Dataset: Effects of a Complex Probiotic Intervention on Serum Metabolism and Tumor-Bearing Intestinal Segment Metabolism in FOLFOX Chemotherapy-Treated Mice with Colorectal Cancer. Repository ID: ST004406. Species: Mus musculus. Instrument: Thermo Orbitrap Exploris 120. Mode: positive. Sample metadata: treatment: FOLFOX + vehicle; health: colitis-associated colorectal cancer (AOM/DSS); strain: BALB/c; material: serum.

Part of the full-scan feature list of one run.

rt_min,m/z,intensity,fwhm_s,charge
0.21,429.373,1.0e7,2,-
0.21,430.378,4.9e6,2,-
0.23,290.015,1.5e7,2,-
0.23,255.065,1.1e7,2,-
0.24,134.060,2.8e7,3,1
0.26,663.454,3.9e7,2,1
0.26,680.481,3.1e7,2,1
0.26,628.195,2.5e7,2,1
0.26,536.166,1.5e7,3,1
0.26,736.544,1.4e7,2,-
0.26,554.176,1.2e7,2,-
0.26,708.512,9.6e6,2,1
0.26,610.184,9.3e6,3,1
0.26,371.101,8.5e6,2,-
0.26,944.771,6.9e6,3,1
0.26,638.338,5.5e6,2,-
0.26,968.770,4.3e6,3,1
0.26,684.203,4.2e6,3,1
0.26,696.594,3.9e6,3,1
0.27,369.352,9.0e7,3,1
0.27,429.373,6.3e7,3,-
0.27,430.379,4.0e7,3,1
0.27,636.557,2.3e7,3,1
0.27,446.399,2.3e7,3,-
0.27,634.541,1.9e7,3,1
0.27,658.541,1.6e7,3,1
0.27,445.368,1.4e7,3,1
0.27,896.770,1.3e7,3,1
0.27,682.541,1.3e7,3,1
0.27,610.541,1.3e7,3,1
0.27,684.556,1.3e7,3,1
0.27,698.608,1.2e7,3,1
0.27,898.785,1.2e7,3,1
0.27,920.770,1.2e7,3,1
0.27,638.572,1.0e7,3,-
0.27,660.556,9.6e6,3,1
0.27,922.784,8.2e6,3,1
0.27,872.770,8.1e6,3,1
0.27,383.331,7.7e6,3,1
0.27,738.603,7.5e6,3,1
0.27,367.336,7.3e6,3,1
0.27,754.598,7.2e6,3,1
0.27,946.785,7.2e6,3,1
0.27,655.315,6.2e6,3,1
0.27,894.755,5.0e6,3,1
0.27,874.784,4.6e6,3,1
0.27,686.570,4.3e6,3,-
0.27,736.588,3.9e6,3,-
0.27,870.755,3.9e6,3,1
0.28,338.342,4.1e8,3,-
0.28,538.520,4.3e7,3,-
0.28,354.337,3.9e7,2,-
0.28,336.326,3.5e7,2,-
0.28,352.321,3.2e7,2,-
0.28,520.509,2.1e7,3,-
0.28,282.279,7.6e6,3,-
0.28,536.504,3.9e6,3,-
0.29,415.212,8.9e8,3,1
0.29,460.269,1.8e8,4,-
0.29,74.096,1.6e7,10,-
0.29,228.196,5.1e6,7,-
0.30,282.227,5.2e6,4,-
0.31,758.569,1.3e9,3,1
0.31,806.569,6.3e8,2,1
0.31,782.569,4.4e8,2,1
0.31,810.600,3.0e8,3,1
0.31,834.600,2.4e8,2,1
0.31,784.583,2.1e8,2,1
0.31,832.584,3.5e7,2,1
0.31,89.619,3.1e7,2,-
0.31,772.584,2.8e7,3,1
0.31,84.510,1.6e7,2,-
0.31,89.731,1.5e7,2,-
0.31,90.067,1.4e7,3,-
0.31,756.553,1.4e7,2,1
0.31,796.585,1.3e7,2,1
0.31,92.734,1.1e7,2,-
0.31,87.064,1.1e7,2,-
0.31,768.590,1.1e7,2,1
0.31,820.585,1.0e7,2,1
0.31,766.574,9.1e6,2,1
0.31,318.300,7.9e6,3,-
0.31,794.605,7.0e6,3,1
0.31,792.590,6.9e6,2,1
0.31,90.179,6.8e6,3,-
0.31,732.553,5.9e6,5,1
0.31,830.568,5.4e6,3,1
0.31,92.845,5.3e6,2,-
0.31,818.605,4.7e6,2,-
0.31,744.591,4.3e6,3,1
0.31,790.573,4.2e6,2,1
0.31,362.326,4.2e6,2,-
0.31,796.622,3.9e6,3,1
0.32,786.600,6.3e8,3,1
0.32,760.582,4.8e8,3,1
0.32,734.569,3.6e7,3,1
0.32,87.512,1.5e7,3,-
0.32,780.552,1.5e7,3,1
0.32,800.616,1.2e7,3,1
0.32,746.606,7.9e6,3,1
0.32,84.621,7.7e6,3,-
0.32,796.526,6.9e6,3,1
0.32,838.627,5.7e6,3,1
0.32,804.552,5.4e6,3,1
0.32,828.552,4.3e6,3,1
0.33,807.636,1.6e7,3,1
0.33,805.623,8.1e6,3,-
0.33,824.557,6.6e6,3,1
0.33,304.300,5.6e6,2,-
0.33,798.538,3.8e6,3,1
0.34,703.575,4.8e7,3,1
0.34,813.684,2.2e7,4,1
0.34,811.667,1.2e7,3,1
0.34,731.606,9.9e6,3,1
0.34,729.591,4.5e6,3,-
0.34,701.559,4.1e6,3,1
0.34,785.653,3.9e6,3,-
0.37,237.170,4.8e6,5,1
0.39,171.092,2.1e7,3,1
0.39,346.168,1.0e7,3,-
0.39,184.060,1.0e7,3,-
0.39,203.081,4.8e6,3,1
0.39,191.081,4.0e6,3,1
0.39,130.065,3.9e6,5,1
0.40,169.076,6.2e7,3,1
0.40,223.154,1.3e7,3,1
0.40,255.065,4.4e6,2,-
0.41,173.071,8.9e7,3,1
0.41,319.227,2.2e7,3,1
0.41,233.128,1.7e7,2,1
0.41,175.087,1.5e7,3,1
0.41,301.216,1.0e7,3,1
0.41,343.227,5.5e6,2,-
0.41,158.060,4.0e6,5,1
0.41,171.138,3.9e6,3,-
0.42,302.305,4.9e7,2,-
0.42,192.159,2.2e7,2,1
0.42,330.337,2.2e7,3,-
0.42,303.232,1.7e7,2,1
0.42,209.138,1.1e7,3,1
0.42,316.321,9.6e6,4,-
0.42,288.290,9.0e6,2,-
0.42,349.237,6.8e6,3,-
0.43,274.274,7.9e8,3,1
0.43,318.300,4.6e8,2,1
0.43,802.620,5.9e6,2,-
0.43,902.575,5.1e6,3,1
0.44,362.326,9.9e7,2,1
0.44,246.243,3.0e7,3,1
0.44,74.096,2.0e7,15,-
0.44,728.603,8.5e6,2,-
0.44,290.269,8.1e6,3,-
0.44,807.637,7.3e6,7,1
0.44,805.625,4.3e6,7,-
0.45,700.572,6.8e7,3,-
0.45,703.575,3.6e7,9,1
0.45,406.353,3.4e7,2,1
0.45,535.035,2.7e7,3,1
0.45,195.123,2.7e7,3,1
0.45,682.561,8.1e6,2,1
0.45,731.607,7.1e6,9,1
0.45,217.105,5.0e6,3,1
0.45,722.554,3.9e6,2,-
0.47,123.055,8.4e7,3,1
0.47,127.080,3.1e7,3,1
0.47,151.096,6.5e6,3,-
0.48,218.211,2.7e7,3,1
0.48,450.379,1.1e7,3,1
0.48,262.238,9.5e6,3,1
0.48,299.149,7.8e6,3,1
0.48,321.131,5.1e6,3,1
0.48,344.207,4.6e6,3,-
0.48,165.076,4.3e6,3,-
0.49,282.279,2.0e7,3,1
0.49,300.290,1.9e7,3,1
0.49,813.684,1.6e7,8,1
0.49,811.669,8.0e6,7,1
0.49,705.587,7.5e6,9,1
0.50,344.228,7.7e6,3,1
0.50,494.405,6.3e6,3,1
0.51,87.401,4.8e6,6,-
0.52,388.254,9.5e6,4,1
0.53,432.280,9.7e6,4,1
0.54,846.637,2.3e7,3,1
0.54,153.066,1.5e7,3,1
0.54,476.306,7.1e6,3,1
0.54,876.682,5.5e6,3,1
0.54,874.667,5.3e6,3,1
0.54,90.066,5.0e6,6,-
0.54,878.698,4.4e6,3,1
0.54,872.652,3.9e6,2,1
0.55,818.605,4.7e7,3,1
0.55,790.573,3.8e7,3,1
0.55,820.621,3.1e7,3,1
0.55,848.652,2.6e7,3,1
0.55,854.568,1.7e7,3,1
0.55,822.636,1.6e7,3,1
0.55,824.653,1.4e7,3,1
0.55,804.590,1.1e7,3,1
0.55,860.614,1.0e7,3,1
